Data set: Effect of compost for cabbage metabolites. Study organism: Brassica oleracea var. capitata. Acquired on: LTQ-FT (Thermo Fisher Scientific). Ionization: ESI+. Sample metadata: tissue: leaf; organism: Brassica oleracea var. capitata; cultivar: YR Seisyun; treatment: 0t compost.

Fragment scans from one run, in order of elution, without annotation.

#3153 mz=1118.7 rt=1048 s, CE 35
407.5 (11), 746.7 (14), 830.0 (26), 962.7 (11), 1017.1 (10), 1092.0 (100)

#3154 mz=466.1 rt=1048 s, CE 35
207.2 (9), 344.9 (7), 352.5 (6), 353.9 (9), 368.8 (100), 447.6 (14), 448.5 (6), 449.3 (7), 456.6 (8), 457.5 (13)

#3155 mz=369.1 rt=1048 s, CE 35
130.2 (5), 174.1 (2), 207.1 (100), 249.1 (3), 351.2 (3), 352.0 (3)

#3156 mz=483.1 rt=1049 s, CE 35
354.2 (38), 362.3 (19), 408.1 (23), 433.4 (17), 442.0 (29), 447.7 (23), 450.8 (22), 465.4 (100), 470.0 (16), 474.0 (17)

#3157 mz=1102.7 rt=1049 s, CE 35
485.3 (23), 486.3 (22), 647.3 (25), 648.3 (20), 665.2 (100), 666.2 (73), 892.5 (13), 1044.5 (17), 1083.5 (20), 1084.6 (43)

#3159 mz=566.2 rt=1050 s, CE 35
207.1 (26), 225.2 (100), 324.5 (14), 325.1 (8), 384.7 (9), 485.4 (15), 486.5 (37), 531.0 (8), 548.2 (29), 549.3 (9)

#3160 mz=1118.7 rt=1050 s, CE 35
665.5 (100)

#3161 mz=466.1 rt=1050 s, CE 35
199.1 (15), 207.2 (18), 239.5 (15), 282.4 (15), 336.5 (19), 344.8 (20), 368.8 (100), 421.2 (13), 448.0 (34), 453.4 (17)

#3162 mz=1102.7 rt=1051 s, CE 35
485.3 (21), 486.3 (12), 607.3 (11), 647.3 (30), 648.4 (17), 665.3 (100), 666.4 (38), 1043.4 (12), 1083.7 (22), 1084.6 (25)

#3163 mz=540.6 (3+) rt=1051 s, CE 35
347.2 (100), 426.8 (13), 435.8 (18), 516.8 (11), 525.5 (23), 538.0 (13), 682.4 (28), 730.8 (13), 736.5 (19), 786.9 (16)

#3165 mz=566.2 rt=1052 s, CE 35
207.2 (33), 225.1 (100), 278.5 (6), 385.9 (7), 453.2 (9), 478.2 (7), 486.6 (12), 530.9 (6), 548.3 (54), 555.5 (18)

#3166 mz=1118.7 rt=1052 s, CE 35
906.4 (76), 1003.5 (100), 1060.8 (85)

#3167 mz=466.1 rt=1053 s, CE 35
301.1 (34), 336.3 (33), 341.1 (41), 369.0 (96), 383.2 (60), 423.9 (66), 430.5 (68), 447.2 (75), 448.4 (65), 454.3 (100)

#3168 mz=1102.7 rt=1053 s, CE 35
485.3 (23), 486.3 (18), 607.4 (12), 647.3 (32), 648.4 (23), 665.2 (100), 666.3 (65), 1044.4 (17), 1083.6 (21), 1084.7 (34)

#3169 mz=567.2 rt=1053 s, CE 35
207.2 (26), 208.2 (20), 225.1 (71), 226.2 (100), 325.8 (13), 386.4 (23), 387.2 (29), 510.6 (14), 549.4 (33), 558.4 (14)

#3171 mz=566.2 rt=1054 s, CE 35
207.2 (48), 225.1 (100), 368.5 (15), 386.6 (29), 416.0 (16), 468.4 (14), 516.4 (18), 530.6 (21), 548.4 (20), 549.2 (16)

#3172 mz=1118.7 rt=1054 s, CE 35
971.2 (90), 1007.4 (86), 1090.8 (100), 1100.1 (97)

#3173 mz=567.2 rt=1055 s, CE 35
207.1 (71), 208.2 (69), 225.1 (77), 226.0 (100), 342.6 (33), 386.9 (34), 387.7 (61), 475.7 (73), 531.6 (27), 549.2 (47)

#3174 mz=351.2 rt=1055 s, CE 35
139.2 (5), 145.1 (11), 157.2 (14), 158.1 (55), 175.1 (83), 177.1 (100), 201.1 (10), 291.1 (13), 333.2 (66), 334.2 (85)

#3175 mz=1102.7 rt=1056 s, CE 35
485.4 (24), 486.4 (16), 647.3 (30), 648.4 (20), 665.2 (100), 666.3 (76), 892.5 (15), 1044.4 (29), 1083.6 (16), 1084.6 (46)

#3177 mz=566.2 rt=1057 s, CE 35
207.1 (44), 225.1 (100), 308.3 (11), 325.0 (25), 369.0 (9), 385.8 (22), 531.0 (17), 538.4 (13), 547.5 (10), 549.8 (8)

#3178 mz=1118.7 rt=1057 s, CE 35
531.7 (58), 630.3 (13), 665.9 (54), 794.6 (13), 903.1 (100), 971.6 (22), 1082.3 (31)

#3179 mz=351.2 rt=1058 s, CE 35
139.1 (6), 145.1 (10), 157.2 (11), 158.2 (55), 175.2 (86), 177.1 (100), 201.1 (14), 291.2 (12), 333.1 (69), 334.2 (79)

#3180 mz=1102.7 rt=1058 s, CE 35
485.3 (23), 486.3 (15), 647.2 (24), 648.4 (21), 665.2 (100), 666.3 (61), 892.3 (14), 1044.5 (20), 1083.6 (18), 1084.5 (34)

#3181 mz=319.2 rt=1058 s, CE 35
259.2 (3), 277.2 (100), 284.2 (71), 301.2 (18), 302.2 (21)

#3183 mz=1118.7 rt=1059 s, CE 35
605.3 (67), 609.5 (100)

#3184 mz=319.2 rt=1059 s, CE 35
234.1 (2), 259.2 (2), 277.1 (100), 284.1 (68), 301.3 (20), 302.2 (15)

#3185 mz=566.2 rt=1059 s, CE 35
207.4 (58), 324.2 (55), 372.4 (80), 386.4 (63), 474.1 (60), 479.6 (100), 534.6 (66), 543.0 (74), 548.2 (90), 556.8 (60)

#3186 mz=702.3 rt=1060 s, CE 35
219.1 (60), 325.4 (18), 358.4 (16), 438.0 (13), 571.1 (31), 601.0 (13), 633.6 (15), 657.5 (29), 684.2 (100), 685.0 (17)

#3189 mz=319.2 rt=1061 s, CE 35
259.1 (3), 277.1 (100), 284.1 (67), 301.1 (16), 302.1 (18)

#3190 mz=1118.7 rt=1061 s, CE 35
956.7 (31), 990.6 (24), 1069.6 (100), 1101.8 (22)

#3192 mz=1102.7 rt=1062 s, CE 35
485.2 (19), 486.2 (26), 647.3 (30), 648.3 (31), 665.3 (100), 666.3 (71), 1043.4 (14), 1044.4 (21), 1083.8 (21), 1084.6 (41)

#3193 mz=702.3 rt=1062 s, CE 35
219.3 (100), 342.2 (41), 459.5 (38), 571.4 (79), 644.8 (47), 658.6 (67), 666.6 (97), 680.7 (42), 683.7 (80), 684.8 (49)

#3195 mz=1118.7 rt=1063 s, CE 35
588.7 (37), 848.3 (17), 1020.5 (100), 1060.7 (25)

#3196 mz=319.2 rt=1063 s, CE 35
259.3 (2), 277.2 (100), 284.1 (64), 301.2 (14), 302.2 (21)

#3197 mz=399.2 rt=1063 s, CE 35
131.1 (30), 161.2 (7), 163.1 (64), 201.1 (11), 205.2 (6), 219.1 (7), 237.1 (100), 286.4 (4), 297.2 (4), 381.1 (8)

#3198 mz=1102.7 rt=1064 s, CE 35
485.4 (25), 486.3 (18), 647.3 (29), 648.3 (18), 665.3 (100), 666.3 (55), 1043.5 (13), 1044.4 (20), 1083.6 (15), 1084.7 (27)

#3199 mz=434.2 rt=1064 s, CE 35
131.2 (2), 163.2 (3), 237.1 (29), 255.1 (45), 380.3 (5), 398.9 (100), 402.3 (3), 416.1 (7)

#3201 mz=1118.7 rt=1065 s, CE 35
633.1 (23), 667.6 (59), 796.4 (83), 955.4 (100), 1020.9 (66)

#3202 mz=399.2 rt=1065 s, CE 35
131.1 (39), 163.2 (98), 201.2 (15), 219.0 (10), 237.0 (100), 283.9 (7), 286.2 (5), 313.6 (7), 325.1 (10), 381.1 (17)

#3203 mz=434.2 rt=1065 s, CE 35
163.2 (3), 237.0 (25), 255.1 (40), 389.2 (2), 398.2 (7), 398.9 (100), 415.9 (6), 416.8 (7)

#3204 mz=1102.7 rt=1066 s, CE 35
485.2 (23), 486.3 (20), 647.2 (29), 648.3 (19), 665.3 (100), 666.4 (64), 1043.5 (13), 1044.5 (17), 1083.7 (20), 1084.6 (36)

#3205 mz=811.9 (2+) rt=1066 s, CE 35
666.2 (12), 680.3 (42), 681.0 (18), 723.1 (18), 736.8 (100), 737.5 (45), 788.3 (13), 789.0 (13), 802.2 (10), 1165.6 (21)

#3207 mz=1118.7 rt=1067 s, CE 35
576.2 (47), 723.8 (84), 906.6 (100), 1020.0 (27)

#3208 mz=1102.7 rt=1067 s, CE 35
485.2 (20), 486.3 (16), 607.3 (11), 647.3 (28), 648.3 (28), 665.2 (100), 666.3 (67), 1044.5 (16), 1083.7 (11), 1084.6 (31)

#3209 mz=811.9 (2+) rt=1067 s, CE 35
666.2 (12), 680.3 (50), 681.0 (25), 723.0 (10), 736.8 (100), 737.5 (56), 788.6 (27), 794.0 (10), 1165.6 (19), 1166.6 (11)

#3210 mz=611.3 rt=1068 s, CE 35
195.0 (14), 397.4 (47), 398.3 (90), 399.3 (19), 437.2 (13), 448.3 (41), 449.3 (100), 450.2 (22), 578.3 (32), 579.3 (12)

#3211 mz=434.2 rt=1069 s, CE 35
237.3 (22), 255.1 (22), 353.1 (6), 370.9 (6), 398.3 (5), 399.1 (100), 402.1 (11), 403.5 (5), 416.3 (27), 417.1 (7)

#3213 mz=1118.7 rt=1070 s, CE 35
412.5 (72), 943.2 (52), 1027.6 (25), 1042.8 (100)

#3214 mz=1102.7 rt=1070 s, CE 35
485.2 (20), 486.2 (24), 647.2 (37), 648.3 (24), 665.3 (100), 666.3 (72), 892.4 (19), 1044.5 (25), 1083.6 (16), 1084.6 (45)

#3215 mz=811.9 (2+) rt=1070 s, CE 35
666.3 (14), 680.2 (47), 681.0 (45), 723.1 (19), 736.8 (100), 737.5 (87), 788.7 (35), 793.8 (16), 1165.6 (21), 1166.7 (11)

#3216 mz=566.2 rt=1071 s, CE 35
175.2 (6), 207.2 (54), 225.1 (100), 333.3 (4), 334.2 (2), 520.1 (4), 527.5 (3), 548.3 (8), 554.7 (5)

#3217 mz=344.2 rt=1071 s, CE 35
276.1 (3), 327.1 (100)

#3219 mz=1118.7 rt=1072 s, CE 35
782.7 (100), 833.5 (29), 957.6 (42)

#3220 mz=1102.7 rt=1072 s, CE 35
485.3 (27), 486.3 (14), 647.3 (34), 648.3 (18), 665.3 (100), 666.3 (56), 892.4 (18), 1044.5 (15), 1083.5 (16), 1084.6 (29)

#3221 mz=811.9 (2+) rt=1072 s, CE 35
666.3 (12), 680.3 (50), 681.0 (22), 723.0 (16), 736.7 (100), 737.5 (51), 788.5 (23), 793.8 (12), 802.1 (9), 1165.6 (22)

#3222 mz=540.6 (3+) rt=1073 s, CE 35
272.4 (52), 305.2 (34), 347.1 (77), 406.3 (45), 456.1 (35), 522.3 (90), 523.2 (39), 527.9 (100), 582.9 (27), 748.6 (54)

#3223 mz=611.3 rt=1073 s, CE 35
195.1 (13), 366.3 (12), 397.3 (46), 398.3 (100), 399.3 (18), 437.2 (12), 448.2 (46), 449.2 (99), 450.3 (18), 578.2 (33)

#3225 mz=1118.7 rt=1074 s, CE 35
920.1 (100), 1048.7 (25), 1101.4 (29)

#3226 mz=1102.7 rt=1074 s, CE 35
485.3 (23), 486.2 (16), 647.3 (32), 648.4 (14), 665.2 (100), 666.3 (39), 892.5 (11), 1043.3 (15), 1083.6 (28), 1084.6 (24)

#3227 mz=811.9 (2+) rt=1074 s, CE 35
666.2 (7), 680.2 (33), 681.1 (14), 723.0 (11), 737.0 (100), 738.0 (10), 788.5 (16), 793.6 (7), 802.2 (8), 1165.6 (16)

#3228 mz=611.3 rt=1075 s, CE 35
195.1 (13), 366.3 (12), 369.2 (13), 397.3 (43), 398.3 (100), 399.4 (17), 448.2 (44), 449.2 (100), 450.2 (18), 578.3 (31)

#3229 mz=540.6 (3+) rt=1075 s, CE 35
245.2 (54), 305.0 (100), 371.2 (30), 396.2 (40), 509.7 (81), 522.4 (34), 523.2 (76), 531.6 (54), 648.6 (96), 869.4 (56)

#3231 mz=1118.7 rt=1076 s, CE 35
608.3 (70), 656.4 (73), 810.6 (96), 858.6 (79), 932.3 (100), 951.2 (19), 1054.4 (97)

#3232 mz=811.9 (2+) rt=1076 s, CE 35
666.2 (10), 680.5 (46), 722.8 (7), 737.0 (100), 738.0 (11), 788.6 (19), 793.9 (7), 802.3 (5), 1164.6 (6), 1165.5 (13)

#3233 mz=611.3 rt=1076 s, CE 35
195.2 (13), 366.3 (14), 397.3 (43), 398.3 (93), 399.3 (25), 437.2 (13), 448.2 (42), 449.2 (100), 450.2 (29), 578.3 (27)

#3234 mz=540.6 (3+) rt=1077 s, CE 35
305.1 (55), 327.3 (21), 347.0 (18), 378.4 (16), 483.1 (19), 505.9 (18), 512.1 (29), 522.1 (27), 523.2 (100), 736.2 (50)

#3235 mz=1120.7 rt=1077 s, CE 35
607.1 (15), 618.4 (18), 734.8 (11), 765.7 (32), 877.7 (12), 879.5 (33), 890.2 (10), 990.1 (100), 1007.7 (15), 1103.1 (13)

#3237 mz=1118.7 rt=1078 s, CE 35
450.2 (31), 532.0 (27), 551.7 (23), 570.2 (41), 711.6 (100), 1004.0 (13), 1100.5 (58)

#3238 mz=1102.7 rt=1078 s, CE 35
485.3 (22), 486.3 (17), 647.3 (33), 648.3 (17), 665.2 (100), 666.3 (59), 892.4 (14), 1044.5 (24), 1083.5 (16), 1084.6 (33)

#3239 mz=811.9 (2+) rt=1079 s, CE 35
666.3 (14), 680.2 (55), 681.0 (28), 723.0 (16), 736.9 (100), 737.5 (54), 788.3 (18), 789.0 (13), 793.7 (14), 1165.6 (19)

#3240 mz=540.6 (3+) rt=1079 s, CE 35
305.2 (48), 347.1 (46), 378.0 (19), 401.3 (21), 459.3 (24), 491.2 (43), 497.3 (46), 523.1 (76), 675.9 (20), 736.2 (100)

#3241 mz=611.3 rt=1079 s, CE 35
195.1 (13), 366.2 (12), 397.3 (48), 398.2 (97), 399.3 (16), 437.2 (13), 448.2 (41), 449.2 (100), 450.2 (17), 578.3 (32)

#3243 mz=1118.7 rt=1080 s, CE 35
636.6 (79), 1050.2 (100), 1058.4 (82), 1100.4 (30)

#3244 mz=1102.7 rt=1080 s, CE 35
485.3 (27), 486.2 (17), 647.3 (28), 648.3 (25), 665.3 (100), 666.3 (72), 892.5 (17), 1044.6 (14), 1083.7 (19), 1084.6 (44)

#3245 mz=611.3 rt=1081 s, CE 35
195.1 (16), 397.3 (46), 398.3 (100), 399.3 (28), 437.2 (13), 448.2 (41), 449.2 (95), 450.2 (30), 578.3 (29), 579.3 (12)

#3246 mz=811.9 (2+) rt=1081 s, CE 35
666.2 (10), 680.3 (45), 681.1 (19), 722.9 (10), 736.8 (100), 737.5 (46), 788.6 (23), 1164.6 (8), 1165.5 (18), 1166.5 (9)

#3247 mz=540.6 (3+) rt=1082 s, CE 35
186.5 (17), 230.2 (28), 305.2 (73), 327.4 (16), 378.2 (15), 522.2 (53), 523.2 (20), 639.3 (31), 736.5 (100), 815.9 (23)

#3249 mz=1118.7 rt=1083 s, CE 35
582.3 (100), 667.3 (29), 1099.7 (17)

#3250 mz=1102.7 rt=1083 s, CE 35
485.3 (20), 486.2 (30), 647.3 (36), 648.3 (31), 665.2 (100), 666.4 (97), 1043.6 (15), 1044.5 (21), 1083.8 (17), 1084.6 (42)

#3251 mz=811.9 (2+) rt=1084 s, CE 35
666.3 (14), 680.3 (46), 681.0 (20), 723.1 (14), 736.8 (100), 737.5 (44), 788.4 (14), 793.6 (10), 1164.5 (9), 1165.5 (17)

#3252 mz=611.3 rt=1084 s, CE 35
195.1 (12), 369.2 (11), 397.3 (47), 398.3 (100), 399.3 (16), 437.2 (15), 448.3 (40), 449.2 (96), 450.2 (16), 578.3 (35)

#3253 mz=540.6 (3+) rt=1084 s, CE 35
230.3 (19), 301.2 (27), 385.3 (27), 393.1 (23), 407.4 (43), 451.4 (16), 467.3 (42), 521.9 (37), 735.8 (24), 736.5 (100)

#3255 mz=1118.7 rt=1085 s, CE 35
854.1 (51), 857.5 (61), 862.1 (54), 1100.7 (100)

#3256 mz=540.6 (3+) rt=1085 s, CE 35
328.4 (15), 358.2 (14), 410.1 (20), 459.2 (24), 491.4 (13), 497.3 (16), 523.1 (43), 525.1 (32), 679.7 (17), 736.3 (100)

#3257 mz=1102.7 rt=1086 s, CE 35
485.3 (24), 486.2 (20), 647.3 (28), 648.3 (20), 665.3 (100), 666.3 (62), 971.6 (9), 1044.4 (14), 1083.6 (10), 1084.6 (35)

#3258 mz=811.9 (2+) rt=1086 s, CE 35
666.2 (14), 680.3 (56), 681.0 (32), 722.8 (14), 723.6 (13), 736.8 (100), 737.5 (74), 788.7 (32), 1165.6 (25), 1166.6 (12)

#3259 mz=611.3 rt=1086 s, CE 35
195.1 (13), 369.2 (10), 397.2 (43), 398.3 (100), 399.3 (15), 437.2 (14), 448.3 (40), 449.2 (93), 450.2 (18), 578.2 (32)

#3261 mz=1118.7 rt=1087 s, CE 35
650.2 (56), 926.0 (86), 1031.3 (100)

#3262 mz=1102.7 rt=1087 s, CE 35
485.3 (21), 486.3 (19), 647.3 (32), 648.4 (32), 665.3 (100), 666.3 (74), 893.5 (13), 1044.3 (26), 1084.1 (34), 1084.8 (22)

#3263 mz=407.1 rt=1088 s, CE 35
175.1 (6), 179.2 (9), 221.0 (35), 244.1 (8), 259.1 (41), 260.2 (19), 261.2 (24), 278.0 (100), 332.1 (12), 389.1 (6)

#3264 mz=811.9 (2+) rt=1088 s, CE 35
666.3 (14), 680.3 (49), 681.0 (25), 722.9 (13), 736.8 (100), 737.5 (55), 788.3 (16), 789.1 (13), 793.7 (11), 1165.6 (19)

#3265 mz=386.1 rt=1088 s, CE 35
209.1 (9), 240.0 (7), 257.0 (100), 311.0 (11), 368.1 (2)

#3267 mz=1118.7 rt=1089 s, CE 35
420.3 (77), 800.3 (100), 924.8 (72), 963.0 (66)

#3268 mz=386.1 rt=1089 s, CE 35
209.0 (9), 239.9 (8), 257.0 (100), 311.0 (10), 368.0 (2)

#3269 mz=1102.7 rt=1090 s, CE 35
485.3 (24), 486.2 (24), 647.3 (32), 648.4 (31), 665.3 (96), 666.3 (100), 892.5 (18), 1044.3 (25), 1083.7 (12), 1084.7 (40)

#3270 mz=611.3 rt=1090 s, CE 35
195.1 (13), 366.3 (12), 397.3 (48), 398.3 (99), 399.4 (17), 437.1 (12), 448.2 (44), 449.2 (100), 450.2 (17), 578.3 (28)

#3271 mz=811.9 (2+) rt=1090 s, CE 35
666.3 (10), 680.3 (38), 680.9 (9), 737.0 (100), 738.0 (8), 788.4 (13), 789.1 (8), 793.6 (6), 1164.7 (7), 1165.6 (12)

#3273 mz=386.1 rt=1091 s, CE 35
209.1 (9), 239.9 (9), 257.0 (100), 311.1 (13)

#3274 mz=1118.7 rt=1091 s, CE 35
368.9 (71), 667.2 (27), 668.1 (18), 713.5 (77), 792.1 (100), 989.4 (50), 999.3 (59)

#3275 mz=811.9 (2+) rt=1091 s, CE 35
666.3 (9), 680.3 (35), 681.0 (15), 722.9 (7), 737.0 (100), 737.9 (8), 788.6 (18), 1164.7 (6), 1165.6 (11), 1166.6 (6)

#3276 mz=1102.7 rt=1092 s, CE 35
485.3 (27), 486.3 (18), 647.3 (33), 648.2 (19), 665.3 (100), 666.3 (59), 1043.4 (16), 1044.5 (16), 1083.6 (20), 1084.7 (29)

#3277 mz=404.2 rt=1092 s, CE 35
225.1 (84), 288.5 (34), 318.1 (44), 346.2 (100), 350.3 (24), 360.2 (63), 374.9 (30), 376.2 (26), 385.2 (28), 386.3 (67)

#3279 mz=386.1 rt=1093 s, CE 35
209.0 (9), 240.0 (8), 257.0 (100), 311.1 (10)

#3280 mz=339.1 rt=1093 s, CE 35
119.1 (3), 147.1 (100)

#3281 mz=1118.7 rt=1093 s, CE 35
548.4 (25), 648.1 (4), 1008.5 (10), 1016.4 (100), 1078.0 (23), 1092.7 (4), 1100.5 (11)

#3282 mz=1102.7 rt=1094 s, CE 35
485.3 (25), 486.3 (15), 607.3 (12), 647.3 (26), 648.3 (11), 665.3 (100), 666.4 (36), 1043.4 (13), 1083.6 (20), 1084.7 (27)

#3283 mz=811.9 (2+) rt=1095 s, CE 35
666.4 (11), 680.2 (49), 681.1 (19), 723.1 (15), 736.8 (100), 737.5 (47), 788.4 (15), 789.1 (12), 793.7 (12), 1165.6 (21)

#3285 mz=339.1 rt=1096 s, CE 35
119.1 (2), 147.1 (100)

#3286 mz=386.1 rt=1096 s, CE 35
209.0 (9), 240.0 (8), 257.0 (100), 311.0 (11)

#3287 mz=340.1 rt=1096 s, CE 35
119.1 (3), 120.1 (2), 147.1 (79), 148.1 (100), 266.4 (2)

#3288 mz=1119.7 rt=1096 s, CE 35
781.4 (13), 965.3 (20), 1089.2 (12), 1096.9 (100)

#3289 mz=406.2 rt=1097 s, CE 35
259.2 (100), 285.0 (3), 388.2 (5)

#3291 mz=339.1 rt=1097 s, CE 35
119.2 (3), 147.1 (100)

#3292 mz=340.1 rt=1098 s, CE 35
120.2 (3), 147.1 (80), 148.1 (100), 322.2 (3)

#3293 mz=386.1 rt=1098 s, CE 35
209.1 (10), 240.0 (9), 257.0 (100), 311.0 (11)

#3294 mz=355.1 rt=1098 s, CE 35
145.1 (3), 163.1 (100)

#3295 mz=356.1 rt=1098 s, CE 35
163.1 (81), 164.1 (100), 194.1 (7), 215.6 (8), 227.1 (6), 268.1 (6), 313.3 (6), 338.3 (30), 340.0 (7), 342.0 (6)
